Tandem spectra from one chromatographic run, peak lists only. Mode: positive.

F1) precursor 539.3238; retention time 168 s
109.003:7 123.043:26 147.042:15 165.054:72 166.062:15 171.146:15 204.106:7 228.908:7 277.192:11 294.842:8 321.096:17 332.651:7 336.109:7 394.294:8 455.115:9 471.733:8 491.270:7 503.159:67 504.155:19 505.164:7 525.140:8 539.322:100

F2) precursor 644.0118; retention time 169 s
111.047:6 205.991:7 213.129:5 252.925:6 290.928:7 321.091:5 394.087:5 431.107:7 456.274:6 559.078:5 581.093:6 582.003:7 602.027:31 603.008:7 621.921:7 630.996:5 641.000:31 641.513:12 642.172:7 642.222:25 642.380:7 644.014:100

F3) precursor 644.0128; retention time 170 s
84.084:10 85.085:6 151.025:7 163.042:19 165.058:6 266.052:6 297.878:5 313.104:5 315.039:6 319.083:6 330.113:5 343.188:5 393.061:6 440.709:6 545.239:5 602.017:16 622.030:7 640.971:6 641.008:27 641.500:6 642.224:41 644.006:100

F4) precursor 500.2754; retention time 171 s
123.043:39 145.027:8 149.062:7 163.042:8 165.056:20 177.056:56 178.058:14 179.075:7 236.061:6 236.127:15 247.986:5 248.136:6 307.203:7 321.095:16 322.204:6 324.229:21 324.273:6 325.234:10 373.110:5 471.250:5 497.222:6 500.281:100

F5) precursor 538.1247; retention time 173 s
103.888:3 117.031:4 123.024:4 123.044:17 135.047:4 145.030:6 163.039:100 164.040:9 165.054:35 185.015:3 190.064:3 239.023:10 257.032:10 301.110:3 321.095:6 339.105:6 341.060:4 349.059:3 361.083:14 501.143:9 503.156:26 504.161:4

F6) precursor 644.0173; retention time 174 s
119.052:5 128.069:8 146.078:6 163.038:14 253.851:4 255.020:4 255.236:6 311.036:5 340.001:4 350.166:4 371.973:4 411.072:4 429.039:4 478.060:5 501.142:4 543.143:4 596.103:5 602.019:12 640.933:5 641.003:25 642.215:9 644.015:100

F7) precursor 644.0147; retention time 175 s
84.082:6 123.054:4 128.070:4 163.037:6 210.036:4 246.926:3 258.066:3 311.951:4 343.874:3 393.059:5 430.512:5 527.854:3 538.035:4 557.118:3 559.127:5 583.119:3 602.017:20 603.023:5 641.008:12 642.168:6 642.340:7 644.011:100

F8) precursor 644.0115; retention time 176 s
163.046:9 218.996:5 257.034:6 265.155:7 269.112:7 274.988:5 283.057:6 340.079:6 419.990:8 460.971:6 519.013:6 519.674:6 554.955:7 562.032:6 601.098:8 602.018:24 602.080:8 641.000:20 641.229:6 641.506:6 642.217:7 644.013:100

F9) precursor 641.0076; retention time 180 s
145.029:30 165.026:25 167.075:35 227.029:36 236.992:27 244.123:24 255.019:35 282.020:27 301.998:27 320.067:26 354.106:25 425.004:27 447.000:32 455.982:36 502.003:25 515.622:31 517.157:28 601.989:24 602.035:46 627.648:25 628.652:28 641.011:100

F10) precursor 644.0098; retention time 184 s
148.049:6 220.035:6 237.156:7 243.121:6 250.937:6 256.970:6 310.168:8 314.215:6 487.292:6 546.617:6 589.064:7 594.229:7 596.775:8 599.987:6 602.023:7 602.055:10 602.255:7 622.028:9 640.954:9 641.002:24 641.501:9 644.007:100

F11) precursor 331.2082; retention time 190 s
89.038:3 95.051:3 117.036:6 135.070:4 149.058:42 150.060:3 159.063:3 163.041:8 205.017:3 239.018:5 249.027:3 252.034:3 257.027:4 262.041:4 264.113:4 275.018:3 296.161:3 298.044:3 304.888:3 313.289:3 329.190:8 331.207:100

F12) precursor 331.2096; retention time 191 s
98.016:1 104.958:2 105.031:2 107.085:1 132.045:2 137.064:2 149.060:22 150.064:2 163.039:7 163.076:2 164.041:2 164.105:2 187.118:2 259.063:2 266.111:2 283.140:2 285.113:2 289.105:2 294.253:2 324.678:1 329.193:8 331.209:100

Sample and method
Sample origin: Homo sapiens
Instrument: impact
Preparation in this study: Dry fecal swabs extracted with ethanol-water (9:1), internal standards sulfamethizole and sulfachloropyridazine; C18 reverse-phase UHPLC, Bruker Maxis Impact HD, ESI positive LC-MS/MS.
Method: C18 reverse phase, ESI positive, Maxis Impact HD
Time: day 12
Extract: ethanol-water (9:1)
Clinical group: healthy
Material: feces
Project: Malawi Legume Study
Accession: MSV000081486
